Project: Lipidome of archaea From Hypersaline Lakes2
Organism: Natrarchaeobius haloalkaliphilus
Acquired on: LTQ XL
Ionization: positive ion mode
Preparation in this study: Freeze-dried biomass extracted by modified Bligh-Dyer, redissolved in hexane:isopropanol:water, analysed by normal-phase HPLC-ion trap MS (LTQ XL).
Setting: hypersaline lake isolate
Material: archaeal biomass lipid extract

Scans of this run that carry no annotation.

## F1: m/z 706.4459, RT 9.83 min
above 50% of base peak | 689.1578
15-50% | 326.9865 431.1669 499.0278 585.0095 603.2203 690.1785
4-15% | 241.0045 345.1061 412.8986 517.1688 586.0129 604.2775 671.1313

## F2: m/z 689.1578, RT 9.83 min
above 50% of base peak | 499.0468 584.9786 603.1276
15-50% | 240.8955 326.9369 345.2198 412.8398 431.1772 498.4210 517.1979 584.1058 671.1342
4-15% | 155.1488 670.4171

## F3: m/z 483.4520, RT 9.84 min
above 50% of base peak | 465.4052
15-50% | 464.7495 466.3675
4-15% | 283.3490 315.1826 463.3765 467.4774
below 4% | 284.3467 481.3802

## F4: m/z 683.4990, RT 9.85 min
above 50% of base peak | 663.6750 664.6085 665.4894
15-50% | 645.6060 646.5534 647.5877 649.3900 666.4572 681.6197
4-15% | 455.2302 469.4051 623.6387 650.3795 667.2973

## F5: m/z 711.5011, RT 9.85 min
above 50% of base peak | 453.2671 539.2753 625.3312
15-50% | 367.2442 454.3156 540.4017 626.3420
4-15% | 281.2875 368.2722 627.4815 692.2018
below 4% | 455.4047 541.3545 709.6736

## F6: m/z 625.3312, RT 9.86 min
above 50% of base peak | 367.3256 453.3496 539.3447
15-50% | 368.2055 454.2981 540.3809
4-15% | 281.2199 455.3409

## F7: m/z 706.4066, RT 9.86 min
above 50% of base peak | 689.1848
15-50% | 327.0688 412.8807 431.1592 499.0728 585.0446 603.2545 671.0373 690.1811
4-15% | 241.0836 345.0759 517.1346 586.0093 604.2468

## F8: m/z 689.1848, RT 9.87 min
above 50% of base peak | 431.1799 498.8119 585.1099 603.1342 671.0291
15-50% | 240.9448 326.9510 345.2391 412.8293 517.2548 584.4694
4-15% | 155.1164 259.0834 586.0812

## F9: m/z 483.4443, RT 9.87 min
above 50% of base peak | 465.3292
15-50% | 283.2568 466.3456
4-15% | 467.4327
below 4% | 284.2261 315.3150 447.4057 463.4122

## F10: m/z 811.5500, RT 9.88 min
above 50% of base peak | 553.3443 639.4412 725.4432
15-50% | 453.3804 467.3143 539.3058 554.3643 726.5164 793.4653 794.3487 809.6217
4-15% | 625.4408 640.4684 792.5142

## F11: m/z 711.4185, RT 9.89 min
above 50% of base peak | 453.2190 539.2744 625.3196
15-50% | 367.1851 454.1989 540.3970 626.3487
4-15% | 281.2410 368.2603 627.4706 692.3336
below 4% | 282.2039 455.2962 541.2753

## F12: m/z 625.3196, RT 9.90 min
above 50% of base peak | 367.2604 453.3318 539.2933
15-50% | 281.3266 368.3332
4-15% | 454.1357 541.4772
below 4% | 369.3978 540.2836

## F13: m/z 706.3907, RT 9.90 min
above 50% of base peak | 689.1838
15-50% | 431.0960 498.9749 517.2026 585.0812 603.2374 671.0172 690.1998
4-15% | 240.9330 327.0468 345.1407 413.0127 584.2043 604.3029

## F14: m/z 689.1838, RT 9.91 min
above 50% of base peak | 498.9077 584.7924 603.3034 670.8494
15-50% | 326.8820 345.2659 412.7861 431.2650 517.2262
4-15% | 155.1242 240.9209 412.1499 498.2248 500.0289

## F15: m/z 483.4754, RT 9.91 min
above 50% of base peak | 465.3720
15-50% | 466.3667
4-15% | 283.2907 463.4229 467.4289
below 4% | 284.2990 315.3325 481.4204

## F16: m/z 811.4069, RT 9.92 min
above 50% of base peak | 811.4145
15-50% | 553.3000 639.3824 725.3552
4-15% | 453.2310 467.3195 539.2381 554.2870 625.2786 640.4367 726.4661 793.6382 794.7132 809.6286

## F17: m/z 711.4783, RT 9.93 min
above 50% of base peak | 453.2364 539.3324 625.2608
15-50% | 367.2131 540.3899 626.3411
4-15% | 281.2562 368.3253 454.2850 627.4080 692.3897
below 4% | 195.1356 455.2912 541.3455

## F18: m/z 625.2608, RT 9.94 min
above 50% of base peak | 367.3141 539.4261
15-50% | 453.2606
4-15% | 194.9866 281.2756 368.3205 454.2610 540.2761

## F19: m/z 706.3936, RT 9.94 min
above 50% of base peak | 689.1833
15-50% | 326.9165 412.9956 431.1970 499.0414 585.0702 603.2816 671.0124 690.2752
4-15% | 345.2180 498.4008 517.2741 586.0655 604.2850

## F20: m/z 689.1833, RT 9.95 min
above 50% of base peak | 499.0183 584.9638 603.2626 670.9773
15-50% | 326.9669 345.1628 412.8189 431.2843 517.2736
4-15% | 240.9370 259.0872 498.1520 584.0952 604.2450

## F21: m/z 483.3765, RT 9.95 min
above 50% of base peak | 465.3343
15-50% | 466.4137
4-15% | 467.4704
below 4% | 315.2719 463.2990 481.4663

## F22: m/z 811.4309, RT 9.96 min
above 50% of base peak | 553.2981 639.4416 725.3980
15-50% | 453.2379 467.3425 539.3029 640.5593 726.4234 793.6965 794.7232 809.5258
4-15% | 381.1486 554.4665 625.4188

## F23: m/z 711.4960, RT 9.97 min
above 50% of base peak | 453.2835 539.3508 625.3501
15-50% | 367.2358 454.3485 540.2617 626.3793
4-15% | 281.1796 368.3092 627.3438 692.2870
below 4% | 455.4004 541.2517 709.6500

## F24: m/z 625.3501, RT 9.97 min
above 50% of base peak | 367.2034 453.3329 539.3340 625.3553
15-50% | 368.3866 540.4749
4-15% | 281.2478 455.3925 541.4194
below 4% | 282.1866 454.4681

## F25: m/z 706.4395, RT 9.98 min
above 50% of base peak | 689.1238
15-50% | 327.0799 412.8788 431.1796 498.9117 517.2164 585.0401 603.2280 670.9398 690.2192
4-15% | 241.0233 345.1068 586.0975 604.3666

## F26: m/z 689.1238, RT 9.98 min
above 50% of base peak | 498.8828 584.9736 603.2053 671.0156
15-50% | 240.9340 327.1100 345.1023 412.9567 431.1967 517.1381
4-15% | 155.0714 412.1848 584.1972 670.2672

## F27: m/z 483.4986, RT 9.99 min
above 50% of base peak | 465.3089
15-50% | 466.4227
4-15% | 283.2674 467.4219
below 4% | 315.3057 463.2792 481.4550

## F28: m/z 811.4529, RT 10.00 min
above 50% of base peak | 553.2740 639.3679 725.4111
15-50% | 453.2662 467.2533 539.2665 554.2951 640.4570 726.3715 792.4410 793.7646 794.7037 809.6337
4-15% | 727.4887

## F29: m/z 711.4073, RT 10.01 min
above 50% of base peak | 453.3129 539.3734 625.4514
15-50% | 367.3000 454.4104 540.3702 626.4489
4-15% | 281.2581 368.2605 455.3366 627.5861 692.3010
below 4% | 195.2393 541.3920

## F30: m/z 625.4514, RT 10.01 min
above 50% of base peak | 367.1546 453.3268 539.3769
4-15% | 281.2562 368.2444 454.2726 540.3406
below 4% | 455.2462

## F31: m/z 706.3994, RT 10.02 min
above 50% of base peak | 689.1395
15-50% | 326.8921 412.9312 431.1486 499.0556 517.1856 585.0661 603.2007 671.2125 690.1227
4-15% | 240.9361 345.1439 498.3582 604.1739

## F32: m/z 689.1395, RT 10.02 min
above 50% of base peak | 498.8631 584.8500 603.2247
15-50% | 327.0177 345.2840 412.6913 431.2062 517.2615 671.0021
4-15% | 155.1449 240.8002 326.3851 498.1297 604.1221

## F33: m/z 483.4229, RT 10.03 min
above 50% of base peak | 465.4503
15-50% | 466.4833
4-15% | 283.1748 467.5266
below 4% | 463.3429 481.4225

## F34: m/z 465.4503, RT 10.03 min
above 50% of base peak | 283.3289
4-15% | 284.3422
below 4% | 183.1757 446.3585

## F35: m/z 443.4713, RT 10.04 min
above 50% of base peak | 229.2776 315.3241
15-50% | 147.1058 195.2135 211.1663 297.2670 316.3053 339.2329 357.2954 407.3127 425.3377 443.4770
4-15% | 111.1026 179.2240

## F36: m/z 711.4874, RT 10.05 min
above 50% of base peak | 453.3076 539.3205 625.3041
15-50% | 367.2596 540.3321 626.3665
4-15% | 281.2262 368.2993 454.3344 627.3033 692.1154
below 4% | 455.2245 694.4913 709.6534

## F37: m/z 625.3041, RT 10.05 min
above 50% of base peak | 367.2150 453.2420 539.4031
15-50% | 368.2619 454.3660 540.3896
4-15% | 281.1149 455.2220
below 4% | 541.4520

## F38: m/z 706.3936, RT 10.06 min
above 50% of base peak | 689.1257
15-50% | 326.9666 431.1307 499.0478 517.1930 585.0527 603.2650 670.9656 690.1987
4-15% | 241.0117 345.0817 412.9652 498.3243 604.2618

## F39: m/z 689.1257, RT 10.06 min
above 50% of base peak | 498.8783 585.0439 603.1623
15-50% | 240.9589 327.0872 345.0907 412.7737 431.1289 517.1397 670.9781
4-15% | 259.1658 497.6760 584.0813 604.2114

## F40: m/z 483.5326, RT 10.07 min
above 50% of base peak | 465.3432
15-50% | 466.3998
4-15% | 283.2702 464.4050 467.4699
below 4% | 315.2786 463.4602 481.5127

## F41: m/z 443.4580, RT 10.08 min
above 50% of base peak | 229.2281 315.2591
15-50% | 111.1111 129.1628 195.1694 211.2162 215.2436 297.3140 316.2194 339.2282 357.2729 407.3547 425.3541 426.4144

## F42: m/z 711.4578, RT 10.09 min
above 50% of base peak | 625.3792 711.4580
15-50% | 367.3300 453.3073 539.3834
4-15% | 281.1950 454.2916 540.4206 626.4107
below 4% | 368.4058 541.4156 627.3516 692.4465 693.3232

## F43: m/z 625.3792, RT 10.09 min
above 50% of base peak | 367.3617 453.4336 539.4645
15-50% | 368.3783 454.3959 540.3470
4-15% | 281.2160
below 4% | 282.2601 369.3928

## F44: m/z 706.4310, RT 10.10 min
above 50% of base peak | 689.1188
15-50% | 326.9745 345.1284 412.9095 431.1316 499.0102 517.2183 585.0927 603.1981 671.1226 690.2682
4-15% | 240.9312 498.2432 604.1857

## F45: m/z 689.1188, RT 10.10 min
above 50% of base peak | 499.0718 584.9822 603.2659
15-50% | 240.9980 327.0666 345.1531 412.9484 431.2090 498.1635 517.2012 584.3425 670.5223 671.3381
4-15% | 604.3115

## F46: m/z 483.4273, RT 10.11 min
above 50% of base peak | 465.2803
15-50% | 466.4394
4-15% | 283.2491 467.4251
below 4% | 463.3538 481.3918

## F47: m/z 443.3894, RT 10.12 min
above 50% of base peak | 229.2362 315.2149
15-50% | 195.1567 211.1147 215.2692 297.2911 339.1656 357.3847 407.2296 425.3333
4-15% | 147.1600 316.2076 426.3688 441.4931

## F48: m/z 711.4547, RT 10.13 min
above 50% of base peak | 453.3120 539.3147 625.4470
15-50% | 367.2713 540.3959 626.3802
4-15% | 281.2304 368.3362 454.3125 627.4108 692.2014 709.5304
below 4% | 541.2999 692.9835

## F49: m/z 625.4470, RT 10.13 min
above 50% of base peak | 367.2018 453.3036 539.4141
15-50% | 281.1595 368.1845 540.3865
4-15% | 454.2307
below 4% | 541.5632

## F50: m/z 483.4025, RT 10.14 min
above 50% of base peak | 465.3623
15-50% | 466.3977
4-15% | 283.2804 467.4936
below 4% | 463.2863 481.4843

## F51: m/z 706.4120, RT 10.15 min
above 50% of base peak | 689.2211
15-50% | 412.9124 431.2754 498.8416 517.2483 584.9654 603.2404 670.9789 690.2527
4-15% | 240.9386 327.1676 345.2174 586.1131 604.3203

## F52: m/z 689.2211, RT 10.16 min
above 50% of base peak | 498.8148 584.9154 603.2772 670.9898
15-50% | 326.8807 345.1523 412.3470 413.0492 431.2331 517.1800
4-15% | 241.0506 604.3942 669.4789 670.3171

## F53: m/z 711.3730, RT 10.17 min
above 50% of base peak | 453.2691 539.2997 625.3376
15-50% | 367.2230 454.2342 540.2700 626.4011
4-15% | 281.2208 368.3832 627.3310 691.7283 692.4210 693.5564 709.5593

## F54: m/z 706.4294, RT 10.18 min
above 50% of base peak | 689.1432
15-50% | 326.9157 412.8188 431.2198 498.9207 517.3004 584.9051 603.2762 671.0096 690.2501
4-15% | 241.0578 345.1944 586.0187 604.2664

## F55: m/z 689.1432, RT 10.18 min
above 50% of base peak | 499.0057 585.0414 603.1808
15-50% | 327.0941 345.3222 412.9270 431.1220 498.2133 517.1166 584.2584 670.5039 671.1381
4-15% | 241.0229 412.1032

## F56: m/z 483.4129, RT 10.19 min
above 50% of base peak | 465.3569
15-50% | 466.3801
4-15% | 283.2802 467.3551
below 4% | 315.2534 463.4667 481.2772

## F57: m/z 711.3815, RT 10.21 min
above 50% of base peak | 453.3506 539.3726 625.4103
15-50% | 367.3164 454.4259 626.3375
4-15% | 281.2832 368.4212 540.4670 691.2778 692.0181 693.3195 694.1296 709.6268

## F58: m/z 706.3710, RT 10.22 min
above 50% of base peak | 689.1487
15-50% | 412.7320 431.2085 498.8279 584.9490 603.2504 671.0279 690.2617
4-15% | 327.0125 345.1151 517.2720 586.0432 604.3386 687.4230

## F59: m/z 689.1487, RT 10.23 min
above 50% of base peak | 498.8197 585.0119 603.2542
15-50% | 327.1262 345.2207 412.9770 431.2011 517.2003 584.4119 669.5198 671.1534
4-15% | 155.1911 412.0631 670.5189

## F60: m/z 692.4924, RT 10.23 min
above 50% of base peak | 657.5156
15-50% | 658.5341 675.4084
below 4% | 676.3588
